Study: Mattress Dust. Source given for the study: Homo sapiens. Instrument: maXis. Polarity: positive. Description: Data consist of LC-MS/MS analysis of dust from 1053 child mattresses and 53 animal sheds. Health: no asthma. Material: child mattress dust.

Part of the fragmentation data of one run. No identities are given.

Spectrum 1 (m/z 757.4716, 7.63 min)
       Mass  norm. int.
=======================
   757.4725         100

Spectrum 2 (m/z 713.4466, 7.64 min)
       Mass  norm. int.
=======================
   713.4470         100

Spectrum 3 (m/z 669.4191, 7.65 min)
       Mass  norm. int.
=======================
   669.4206         100

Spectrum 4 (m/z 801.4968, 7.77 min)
       Mass  norm. int.
=======================
   801.4953         100
   405.2623           9
   406.2673           2

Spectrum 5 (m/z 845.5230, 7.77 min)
       Mass  norm. int.
=======================
   845.5245         100
   372.3443           6

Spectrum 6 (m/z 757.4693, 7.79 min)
       Mass  norm. int.
=======================
   757.4684         100
   361.2388           3
   421.2308           3

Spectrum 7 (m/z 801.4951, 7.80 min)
       Mass  norm. int.
=======================
   801.4958         100
   405.2599           5

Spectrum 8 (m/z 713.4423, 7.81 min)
       Mass  norm. int.
=======================
   713.4429         100
   421.2319           4

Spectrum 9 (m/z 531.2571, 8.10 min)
       Mass  norm. int.
=======================
   531.2575         100
   411.3067          12
   412.3123           5
   529.3140           5

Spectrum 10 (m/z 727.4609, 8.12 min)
       Mass  norm. int.
=======================
   727.4592         100
   724.4273           5
   725.4366           4

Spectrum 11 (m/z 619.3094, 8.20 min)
       Mass  norm. int.
=======================
   619.3108         100
   499.3618           8
   133.0881           3
   500.3623           3
   539.3524           2

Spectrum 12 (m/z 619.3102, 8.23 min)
       Mass  norm. int.
=======================
   619.3091         100
   499.3628           8
   133.0869           4
   617.4235           3

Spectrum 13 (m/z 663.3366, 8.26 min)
       Mass  norm. int.
=======================
   663.3347         100
   543.3885           6
   544.3896           2

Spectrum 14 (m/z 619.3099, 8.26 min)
       Mass  norm. int.
=======================
   619.3087         100
   499.3627           6
   133.0871           5

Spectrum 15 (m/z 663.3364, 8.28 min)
       Mass  norm. int.
=======================
   663.3365         100
   543.3857           4
   544.3923           4
   133.0872           3

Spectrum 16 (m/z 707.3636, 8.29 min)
       Mass  norm. int.
=======================
   707.3620         100
   587.4141           6
   607.4365           3
   393.3189           2
   588.4177           2

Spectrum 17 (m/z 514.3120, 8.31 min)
       Mass  norm. int.
=======================
   514.3113         100
   177.1142           8
   133.0858           6
   477.2778           5
   511.8039           5
   283.2640           5
   479.2696           5
   166.0922           4
   191.1410           4
   121.0645           4
   331.1744           4
   144.0770           4
   507.2762           4
   468.2970           4

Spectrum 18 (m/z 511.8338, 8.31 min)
       Mass  norm. int.
=======================
   191.1435         100
   147.0820          84
   165.0894          81
   121.0641          75
   177.1137          64
   133.0885          62
   166.0917          54
   144.0778          50
   102.0658          49
   287.1423          48
   119.0911          42
   283.2654          41
   235.1682          41
   375.2002          40

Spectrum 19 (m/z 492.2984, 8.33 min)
       Mass  norm. int.
=======================
   492.2976         100
   489.7871           7
   121.0659           6
   287.1488           6
   177.1111           5
   331.1727           5
   489.2847           5
   122.0671           5
   191.1461           5
   133.0874           5
   481.2613           4
   135.0799           4
   165.0924           4
   446.2896           4

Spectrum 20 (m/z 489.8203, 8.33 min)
       Mass  norm. int.
=======================
   487.3594         100
   121.0659          60
   331.1733          38
   481.2624          34
   133.0854          33
   177.1137          31
   401.1700          28
   144.0765          26
   243.1178          22
   199.0981          21
   419.2211          21
   166.0903          20
   165.0894          19
   482.2686          19

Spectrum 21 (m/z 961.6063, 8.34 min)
       Mass  norm. int.
=======================
   961.6047         100
   957.6438           3
   235.1694           3
   133.0858           2

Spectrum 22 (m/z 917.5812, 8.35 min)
       Mass  norm. int.
=======================
   917.5809         100
   914.6385           2
   133.0862           2
   913.6314           2
   306.2535           2
   305.2473           1
   177.1146           1
   165.0884           1

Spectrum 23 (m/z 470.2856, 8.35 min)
       Mass  norm. int.
=======================
   470.2853         100
   121.0664           8
   463.2567           8
   199.0941           8
   177.1137           7
   243.1186           7
   287.1453           7
   467.2780           7
   111.0421           6
   166.0886           6
   271.1488           6
   186.0830           5
   467.7790           5
   142.0582           5

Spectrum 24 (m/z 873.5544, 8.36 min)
       Mass  norm. int.
=======================
   873.5544         100
   133.0850           2
   870.6051           1
   869.5931           1
   306.2523           1
   209.1192           1
   235.1670           1
   177.1124           1
   218.1612           1

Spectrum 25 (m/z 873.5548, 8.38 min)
       Mass  norm. int.
=======================
   873.5541         100
   133.0858           1
   870.6049           1
   869.6058           1
   177.1132           1
   306.2531           1

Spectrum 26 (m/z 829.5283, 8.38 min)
       Mass  norm. int.
=======================
   829.5281         100
   133.0868           1
   177.1110           1
   825.5739           1
   305.2443           1
   826.5789           1
   306.2514           1

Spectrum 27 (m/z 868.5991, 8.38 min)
       Mass  norm. int.
=======================
   868.5967         100
   133.0866          99
   305.2471          64
   235.1695          56
   177.1114          48
   217.1581          27
   165.0920          24
   147.0816          24
   261.2205          22
   851.5704          21
   781.4945          21
   191.1439          21
   209.1197          19
   221.1383          19

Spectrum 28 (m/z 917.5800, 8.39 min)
       Mass  norm. int.
=======================
   917.5786         100
   133.0855           4

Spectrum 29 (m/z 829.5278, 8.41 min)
       Mass  norm. int.
=======================
   829.5274         100
   133.0855           1
   305.2505           1

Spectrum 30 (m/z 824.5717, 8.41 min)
       Mass  norm. int.
=======================
   133.0863         100
   824.5680          70
   305.2469          66
   177.1123          58
   235.1695          54
   737.4636          31
   217.1585          26
   261.2203          23
   191.1432          23
   165.0915          21
   807.5456          20
   175.0971          18
   147.0807          18
   306.2505          15

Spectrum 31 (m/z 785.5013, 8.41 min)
       Mass  norm. int.
=======================
   785.5012         100

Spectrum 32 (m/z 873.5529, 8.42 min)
       Mass  norm. int.
=======================
   873.5532         100
   400.3783           4

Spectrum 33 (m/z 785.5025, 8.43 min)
       Mass  norm. int.
=======================
   785.5016         100
   133.0852           1

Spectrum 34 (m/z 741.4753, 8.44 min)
       Mass  norm. int.
=======================
   741.4762         100

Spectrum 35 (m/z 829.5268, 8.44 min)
       Mass  norm. int.
=======================
   829.5261         100
   741.4764           2

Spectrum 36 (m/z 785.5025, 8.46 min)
       Mass  norm. int.
=======================
   785.5004         100

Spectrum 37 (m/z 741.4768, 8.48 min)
       Mass  norm. int.
=======================
   741.4751         100
   133.0847           1
   738.5129           1
   306.2497           1

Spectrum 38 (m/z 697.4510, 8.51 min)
       Mass  norm. int.
=======================
   697.4495         100

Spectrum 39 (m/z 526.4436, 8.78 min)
       Mass  norm. int.
=======================
   283.2636         100
   199.1338          68
   526.4468          23
   284.2672          23
   200.1343          13
   109.1014           7
   311.2902           6
   285.2699           5
   177.1139           5
   133.0833           5

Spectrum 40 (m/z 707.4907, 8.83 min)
       Mass  norm. int.
=======================
   707.4897         100

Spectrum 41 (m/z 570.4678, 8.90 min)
       Mass  norm. int.
=======================
   311.2953         100
   215.1286          87
   570.4698          28
   312.2972          22
   216.1327           9
   368.3541           9
   133.0854           5
   568.4581           4
   313.3018           4
   369.3565           3
   568.3130           3
   177.1143           3
   144.0762           2
   125.0965           2

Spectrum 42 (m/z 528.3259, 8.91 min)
       Mass  norm. int.
=======================
   528.3256         100
   133.0883          17
   165.0965          16
   526.3264          14

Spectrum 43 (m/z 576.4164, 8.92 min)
       Mass  norm. int.
=======================
   575.4124         100
   576.4164          36

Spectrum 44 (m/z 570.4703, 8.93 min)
       Mass  norm. int.
=======================
   311.2953         100
   215.1284          88
   570.4717          28
   312.2981          28
   216.1321          11
   133.0865           5
   125.0987           4
   368.3533           3
   313.2973           3
   567.3132           3

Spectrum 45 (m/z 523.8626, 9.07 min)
       Mass  norm. int.
=======================
   177.1124         100
   333.1890          75
   133.0858          64
   144.0769          56
   377.2117          54
   166.0876          53
   311.2952          50

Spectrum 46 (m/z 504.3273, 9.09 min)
       Mass  norm. int.
=======================
   504.3263         100
   144.0760           9
   133.0855           8
   177.1153           8
   166.0887           7
   377.2168           6
   333.1903           6
   289.1565           4

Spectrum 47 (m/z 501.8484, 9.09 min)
       Mass  norm. int.
=======================
   133.0859         100
   177.1104          71
   333.1881          40
   334.1893          34
   377.2089          34
   166.0903          29
   144.0760          25

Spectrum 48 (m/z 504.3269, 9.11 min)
       Mass  norm. int.
=======================
   504.3268         100
   133.0873           9
   333.1894           8
   144.0772           5
   177.1115           5
   377.2197           5
   501.3720           4
   481.2582           4

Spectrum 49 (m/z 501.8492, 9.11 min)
       Mass  norm. int.
=======================
   177.1127         100
   133.0857          79
   166.0892          66
   500.2931          65

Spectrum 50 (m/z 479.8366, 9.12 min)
       Mass  norm. int.
=======================
   177.1083         100
   133.0858          78
   377.2132          67
   333.1893          58
   289.1604          54
   144.0776          52
   221.1373          47

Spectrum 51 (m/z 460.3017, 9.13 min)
       Mass  norm. int.
=======================
   460.3020         100
   133.0872          17
   457.2962          11

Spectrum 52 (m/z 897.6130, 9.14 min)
       Mass  norm. int.
=======================
   897.6118         100
   894.6343           2

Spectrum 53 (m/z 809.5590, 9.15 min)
       Mass  norm. int.
=======================
   809.5602         100
   133.0842           3

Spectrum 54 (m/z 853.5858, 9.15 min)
       Mass  norm. int.
=======================
   853.5851         100

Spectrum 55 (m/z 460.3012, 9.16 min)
       Mass  norm. int.
=======================
   460.3008         100
   133.0878          16
   457.2991          11
   333.1913           9
   375.1973           9

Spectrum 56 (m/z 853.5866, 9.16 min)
       Mass  norm. int.
=======================
   853.5856         100
   177.1112           2

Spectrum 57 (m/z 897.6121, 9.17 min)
       Mass  norm. int.
=======================
   897.6099         100

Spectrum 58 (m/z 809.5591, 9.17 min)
       Mass  norm. int.
=======================
   809.5589         100

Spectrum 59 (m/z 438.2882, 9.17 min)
       Mass  norm. int.
=======================
   438.2880         100
   377.2100          16

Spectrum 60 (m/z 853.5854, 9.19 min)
       Mass  norm. int.
=======================
   853.5839         100
   133.0844           1
